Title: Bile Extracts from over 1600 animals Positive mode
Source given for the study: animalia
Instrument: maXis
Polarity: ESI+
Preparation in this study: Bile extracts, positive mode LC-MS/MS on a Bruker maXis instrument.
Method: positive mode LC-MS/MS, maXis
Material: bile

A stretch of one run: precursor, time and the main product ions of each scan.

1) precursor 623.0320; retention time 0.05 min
                  m/z    Relative intensity
-------------------------------------------
              540.006                  1000
              623.033                   991
              477.990                   400
              558.017                   344
              475.993                   249
              393.972                   216
              455.989                   197
              413.977                   140
              331.953                   127
              415.970                   127

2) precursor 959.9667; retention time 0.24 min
                  m/z    Relative intensity
-------------------------------------------
              280.090                  1000
              104.105                   298
              221.018                   298
              296.065                   172
              281.093                    86
              226.951                    58
              348.076                    39
              198.970                    39
              236.997                    39
              280.028                    33

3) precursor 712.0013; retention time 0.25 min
                  m/z    Relative intensity
-------------------------------------------
              280.090                  1000
              221.017                   417
              104.105                   243
              296.066                   129
              281.093                   113
              226.951                    52
              216.920                    43
              198.968                    40
              280.005                    39
              236.998                    35

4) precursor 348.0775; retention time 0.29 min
                  m/z    Relative intensity
-------------------------------------------
              221.018                  1000
              280.091                   226
              104.105                   120
              198.976                    71
              222.021                    43
              281.094                    21
              176.990                    12
              105.108                    11

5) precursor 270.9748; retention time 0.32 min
                  m/z    Relative intensity
-------------------------------------------
              135.001                  1000
              134.978                   199
              104.988                   159
              140.066                   107
              140.049                    98
              203.054                    77
              156.040                    71
              136.003                    51
              269.155                    39
              116.996                    38

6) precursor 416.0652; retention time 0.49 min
                  m/z    Relative intensity
-------------------------------------------
              221.017                  1000
              280.090                   440
              198.977                   160
              104.107                   115
              193.046                    50
              270.029                    47
              263.048                    41
              177.018                    39
              198.952                    39
              283.056                    36

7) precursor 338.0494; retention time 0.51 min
                  m/z    Relative intensity
-------------------------------------------
              221.018                  1000
              280.092                   219
              135.003                   130
              104.106                   128
              105.107                    81
              233.062                    59
              198.974                    55
              203.040                    53
              140.067                    52
              222.018                    44

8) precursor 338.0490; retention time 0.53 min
                  m/z    Relative intensity
-------------------------------------------
              221.016                  1000
              280.093                   165
              104.108                   117
              222.027                    62
              220.958                    37
              161.068                    31
              219.973                    27
              319.134                    27
              321.112                    26
              281.083                    25

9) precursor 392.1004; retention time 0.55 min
                  m/z    Relative intensity
-------------------------------------------
              221.017                  1000
              280.086                   477
              104.103                   315
              198.979                   197
              264.080                   194
              176.990                    68
              192.058                    66
              318.055                    56
              210.039                    54
              323.000                    52

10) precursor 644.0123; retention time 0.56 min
                  m/z    Relative intensity
-------------------------------------------
              280.090                  1000
              221.017                   645
              296.058                   190
              281.094                   166
              644.003                   162
              104.105                   137
              258.108                    85
              135.001                    77
              384.111                    65
              198.978                    59

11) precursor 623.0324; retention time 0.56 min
                  m/z    Relative intensity
-------------------------------------------
              623.031                  1000
              540.004                   978
              280.092                   744
              477.981                   462
              221.018                   400
              558.021                   359
              476.000                   285
              413.971                   285
              393.966                   274
              455.991                   252

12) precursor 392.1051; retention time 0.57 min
                  m/z    Relative intensity
-------------------------------------------
              221.020                  1000
              280.088                   474
              104.098                   106
              220.946                    80
              222.024                    75
              280.057                    75
              195.039                    66
              281.101                    57
              105.106                    52
              132.099                    51

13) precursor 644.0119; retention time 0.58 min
                  m/z    Relative intensity
-------------------------------------------
              280.089                  1000
              221.017                   536
              644.005                   224
              104.102                   219
              281.094                   189
              258.115                   156
              236.989                   106
              258.087                    96
              296.069                    96
              280.035                    82

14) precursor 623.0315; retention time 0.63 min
                  m/z    Relative intensity
-------------------------------------------
              623.028                  1000
              540.009                   990
              280.094                   556
              477.988                   447
              558.013                   425
              221.019                   399
              393.966                   291
              455.987                   195
              475.992                   181
              351.962                   162

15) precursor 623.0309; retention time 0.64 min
                  m/z    Relative intensity
-------------------------------------------
              623.032                  1000
              540.005                   879
              280.092                   549
              558.014                   394
              477.988                   342
              393.972                   306
              475.989                   240
              221.016                   224
              415.973                   201
              455.982                   143

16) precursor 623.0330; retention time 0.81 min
                  m/z    Relative intensity
-------------------------------------------
              623.032                  1000
              540.006                   972
              558.016                   470
              477.988                   446
              455.985                   250
              475.995                   212
              393.971                   183
              331.953                   167
              415.976                   125
              413.972                   123

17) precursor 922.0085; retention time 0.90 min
                  m/z    Relative intensity
-------------------------------------------
              922.009                  1000
              280.093                   291
              258.110                    61
              790.009                    59
              468.927                    51
              244.053                    50
              514.189                    49
              651.984                    47
              104.101                    47
              575.042                    45

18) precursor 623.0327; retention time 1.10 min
                  m/z    Relative intensity
-------------------------------------------
              540.006                  1000
              623.033                   861
              477.989                   380
              558.013                   299
              393.972                   247
              475.992                   212
              413.976                   198
              455.987                   189
              415.969                   136
              541.008                   122

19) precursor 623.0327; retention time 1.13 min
                  m/z    Relative intensity
-------------------------------------------
              540.007                  1000
              623.030                   847
              477.990                   398
              558.018                   339
              393.970                   239
              455.987                   200
              475.992                   167
              415.974                   158
              413.974                   141
              331.955                   112

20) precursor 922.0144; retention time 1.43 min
                  m/z    Relative intensity
-------------------------------------------
              922.018                  1000
              537.072                    31
              677.978                    30
              298.043                    29
              271.070                    28
              283.071                    24
              789.991                    24
              213.023                    24
              246.043                    23

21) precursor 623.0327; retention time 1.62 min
                  m/z    Relative intensity
-------------------------------------------
              540.006                  1000
              623.032                   980
              477.990                   447
              558.015                   351
              475.994                   267
              393.970                   261
              455.986                   228
              413.976                   151
              415.970                   148
              331.955                   138

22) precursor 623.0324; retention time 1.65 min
                  m/z    Relative intensity
-------------------------------------------
              540.006                  1000
              623.032                   813
              477.989                   385
              558.016                   284
              393.969                   258
              475.994                   246
              455.987                   203
              413.977                   176
              415.973                   163
              541.010                   145

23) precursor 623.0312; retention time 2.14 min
                  m/z    Relative intensity
-------------------------------------------
              540.006                  1000
              623.031                   980
              477.990                   407
              558.018                   354
              393.972                   274
              475.994                   226
              455.986                   222
              413.976                   188
              415.972                   159
              331.953                   139

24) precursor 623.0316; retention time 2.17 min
                  m/z    Relative intensity
-------------------------------------------
              540.005                  1000
              623.032                   878
              477.989                   396
              558.017                   366
              475.995                   250
              393.971                   229
              455.985                   227
              415.972                   148
              413.975                   141
              331.956                   122

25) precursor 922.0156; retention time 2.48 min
                  m/z    Relative intensity
-------------------------------------------
              922.014                  1000
              301.075                    48
              272.114                    31
              453.948                    29
              501.119                    29
              436.139                    27
              575.121                    27
              789.987                    27

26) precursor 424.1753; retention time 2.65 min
                  m/z    Relative intensity
-------------------------------------------
              252.159                  1000
              234.146                   369
              270.171                   223
              124.074                   162
              424.172                   155
               96.046                   127
              332.122                   125
              253.159                   114
               96.036                   112
              254.174                    76

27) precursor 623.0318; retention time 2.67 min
                  m/z    Relative intensity
-------------------------------------------
              540.004                  1000
              623.033                   938
              477.991                   393
              558.017                   287
              475.993                   233
              393.968                   232
              455.989                   217
              413.976                   139
              331.955                   134
              415.970                   133

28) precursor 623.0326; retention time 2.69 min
                  m/z    Relative intensity
-------------------------------------------
              540.006                  1000
              623.033                   951
              477.985                   384
              558.018                   351
              393.970                   241
              455.986                   238
              475.992                   233
              415.970                   158
              413.972                   154
              541.011                   148

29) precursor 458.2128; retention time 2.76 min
                  m/z    Relative intensity
-------------------------------------------
              184.072                  1000
              104.106                   182
              458.217                   111
              228.110                   104
              185.077                   100
              124.999                    94
              184.015                    94
              440.191                    85
              198.074                    79
              275.163                    76

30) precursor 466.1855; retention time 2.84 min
                  m/z    Relative intensity
-------------------------------------------
              177.033                  1000
              301.118                   354
              273.128                   306
              198.093                   270
              256.098                   212
              162.027                   194
               95.086                   162
              217.091                   152
              173.094                   151
              219.043                   147

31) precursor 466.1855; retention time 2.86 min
                  m/z    Relative intensity
-------------------------------------------
              177.033                  1000
              301.120                   314
              198.092                   267
              162.022                   224
              273.125                   220
              283.118                   212
              130.049                   189
              217.090                   186
              216.106                   168
              131.046                   131

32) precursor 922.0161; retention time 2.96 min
                  m/z    Relative intensity
-------------------------------------------
              922.021                  1000
              592.256                    46
              283.097                    37
              600.140                    37
              305.125                    36
              790.007                    36
              441.079                    34
              581.227                    30
              176.009                    28
              494.250                    28

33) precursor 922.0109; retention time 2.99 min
                  m/z    Relative intensity
-------------------------------------------
              922.013                  1000
              172.019                    35
              185.106                    30
              790.002                    30
              408.195                    30
              562.139                    30
              279.101                    29
              299.122                    28
              278.057                    28
              132.099                    28

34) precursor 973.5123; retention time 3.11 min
                  m/z    Relative intensity
-------------------------------------------
              182.081                  1000
              325.173                   319
              347.149                   283
              164.067                   130
              183.084                    85
              326.176                    72
              348.158                    67
              322.074                    60
              136.077                    52
              287.119                    50

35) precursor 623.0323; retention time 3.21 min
                  m/z    Relative intensity
-------------------------------------------
              540.004                  1000
              623.032                   976
              477.986                   371
              558.015                   368
              393.970                   239
              475.997                   226
              455.991                   174
              413.979                   161
              415.973                   138
              541.006                   131

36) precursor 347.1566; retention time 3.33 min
                  m/z    Relative intensity
-------------------------------------------
              347.155                  1000
              204.062                   822
              148.072                    90
              205.066                    79
              222.071                    30
              330.115                    27
              207.050                    23
              137.044                    21
              206.061                    20
              181.076                    20

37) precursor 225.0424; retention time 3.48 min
                  m/z    Relative intensity
-------------------------------------------
              225.042                  1000
              207.030                    75
              209.011                    69
              190.999                    41
              208.029                    19
              169.038                    18
              210.012                    15
              192.978                    12
              211.004                    12
              192.002                     7

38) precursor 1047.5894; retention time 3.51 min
                  m/z    Relative intensity
-------------------------------------------
              462.266                  1000
              460.250                   701
              478.260                   513
              480.275                   488
              496.272                   376
              463.270                   306
              514.280                   267
              516.295                   242
              512.267                   238
              461.254                   210

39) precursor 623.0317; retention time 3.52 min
                  m/z    Relative intensity
-------------------------------------------
              540.006                  1000
              623.032                   987
              477.989                   355
              558.016                   334
              475.992                   234
              393.969                   222
              455.986                   200
              413.978                   153
              331.951                   148
              415.972                   146

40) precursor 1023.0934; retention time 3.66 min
                  m/z    Relative intensity
-------------------------------------------
              498.288                  1000
              462.266                   969
              480.277                   963
              516.298                   574
              463.270                   303
              499.289                   292
              481.282                   254
             1013.583                   198
              517.302                   181
             1014.591                   124

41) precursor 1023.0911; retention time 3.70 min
                  m/z    Relative intensity
-------------------------------------------
              498.286                  1000
              462.265                   957
              480.276                   901
              516.297                   620
              481.280                   260
              499.294                   258
              463.269                   250
              517.300                   215
             1013.581                   160
              482.285                   125

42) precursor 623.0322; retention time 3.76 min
                  m/z    Relative intensity
-------------------------------------------
              623.032                  1000
              540.005                   932
              477.991                   361
              558.016                   304
              393.967                   228
              475.994                   226
              455.986                   188
              415.975                   149
              413.975                   147
              331.950                   131

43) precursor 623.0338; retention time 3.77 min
                  m/z    Relative intensity
-------------------------------------------
              540.007                  1000
              623.033                   876
              477.989                   401
              558.017                   335
              393.971                   261
              475.994                   243
              413.977                   190
              455.985                   188
              331.954                   139
              415.970                   136

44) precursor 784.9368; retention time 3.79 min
                  m/z    Relative intensity
-------------------------------------------
              462.266                  1000
              538.282                   682
              480.277                   367
              463.265                   272
              539.281                   238
              498.291                   194
              520.270                   173
              337.249                   149
              481.282                   143
              499.287                    86

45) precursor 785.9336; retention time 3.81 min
                  m/z    Relative intensity
-------------------------------------------
              462.267                  1000
              538.281                   446
              480.276                   358
              463.269                   265
              498.288                   188
              337.251                   177
              539.286                   159
              520.266                   111
              481.281                    98
              464.265                    76

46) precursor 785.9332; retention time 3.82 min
                  m/z    Relative intensity
-------------------------------------------
              462.266                  1000
              538.283                   501
              480.276                   327
              463.267                   301
              337.251                   203
              498.287                   200
              539.283                   146
              520.269                   130
              481.279                    99
              464.270                    83

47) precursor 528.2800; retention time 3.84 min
                  m/z    Relative intensity
-------------------------------------------
              462.266                  1000
              484.239                   450
              337.253                   352
              520.265                   281
              463.271                   281
              485.244                   243
              474.245                   226
              502.252                   219
              319.244                   178
              521.263                   143

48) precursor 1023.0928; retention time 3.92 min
                  m/z    Relative intensity
-------------------------------------------
              498.287                  1000
              480.277                   417
              462.267                   319
              499.291                   312
              516.297                   249
              481.282                   139
             1013.582                   128
              463.270                   103
              500.288                    97
             1014.590                    76

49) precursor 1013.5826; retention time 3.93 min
                  m/z    Relative intensity
-------------------------------------------
              498.287                  1000
              480.276                   683
              462.265                   519
              499.291                   287
              481.280                   199
              463.269                   150
              355.261                   108
              337.250                   106
              500.289                    80
              482.278                    62

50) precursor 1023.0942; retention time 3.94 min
                  m/z    Relative intensity
-------------------------------------------
              498.286                  1000
              480.277                   434
              462.265                   320
              499.291                   302
              516.298                   220
             1013.581                   141
              481.281                   134
              500.291                   105
              463.270                    92
             1014.581                    74

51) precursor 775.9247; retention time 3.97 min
                  m/z    Relative intensity
-------------------------------------------
              464.279                  1000
              462.266                   963
              480.277                   807
              498.287                   502
              465.284                   441
              463.270                   313
              481.278                   262
              337.250                   261
              520.259                   199
              499.289                   196

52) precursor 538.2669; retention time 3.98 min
                  m/z    Relative intensity
-------------------------------------------
              536.232                  1000
              520.245                   993
              502.240                   361
              521.255                   345
              523.252                   309
              522.264                   297
              484.231                   240
              503.244                   177
              487.219                   125
              518.209                   117

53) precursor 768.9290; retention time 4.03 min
                  m/z    Relative intensity
-------------------------------------------
              464.280                  1000
              465.284                   315
              466.281                    89
              482.291                    75
              502.227                    70
              339.266                    49
              201.163                    29
              208.062                    26
              483.295                    22
              126.020                    21

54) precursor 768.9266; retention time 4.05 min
                  m/z    Relative intensity
-------------------------------------------
              464.281                  1000
              465.284                   325
              466.281                    81
              482.291                    71
              502.228                    65
              339.266                    49
              462.266                    35
              500.301                    31
              201.163                    29
              208.063                    25

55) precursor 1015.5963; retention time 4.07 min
                  m/z    Relative intensity
-------------------------------------------
              464.280                  1000
              462.265                   589
              465.284                   291
              480.276                   234
              482.289                   203
              500.301                   172
              463.269                   164
              498.287                   131
              466.281                    87
              337.250                    82

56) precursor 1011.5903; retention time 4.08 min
                  m/z    Relative intensity
-------------------------------------------
              464.281                  1000
              500.302                   736
              482.292                   497
              498.288                   308
              462.266                   293
              522.285                   287
              465.285                   283
              480.276                   250
              501.307                   190
              516.297                   152

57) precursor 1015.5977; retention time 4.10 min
                  m/z    Relative intensity
-------------------------------------------
              464.280                  1000
              462.265                   535
              465.283                   316
              480.276                   258
              482.291                   203
              463.269                   169
              500.301                   166
              498.287                   161
              466.285                    94
              337.249                    76

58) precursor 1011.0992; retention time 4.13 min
                  m/z    Relative intensity
-------------------------------------------
              464.280                  1000
              500.303                   812
              482.292                   490
              522.285                   382
              465.283                   276
              498.286                   269
              480.277                   241
              462.266                   238
              501.308                   228
              516.300                   136

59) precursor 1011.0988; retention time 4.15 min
                  m/z    Relative intensity
-------------------------------------------
              464.281                  1000
              500.304                   755
              482.294                   452
              522.285                   414
              465.285                   259
              462.265                   243
              480.276                   206
              498.288                   198
              501.306                   190
              516.300                   136

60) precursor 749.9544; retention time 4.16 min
                  m/z    Relative intensity
-------------------------------------------
              464.282                  1000
              465.285                   306
              482.292                   172
              500.302                   138
              466.282                    85
              483.297                    53
              501.306                    51
              339.266                    49
              484.296                    19
              467.286                    19
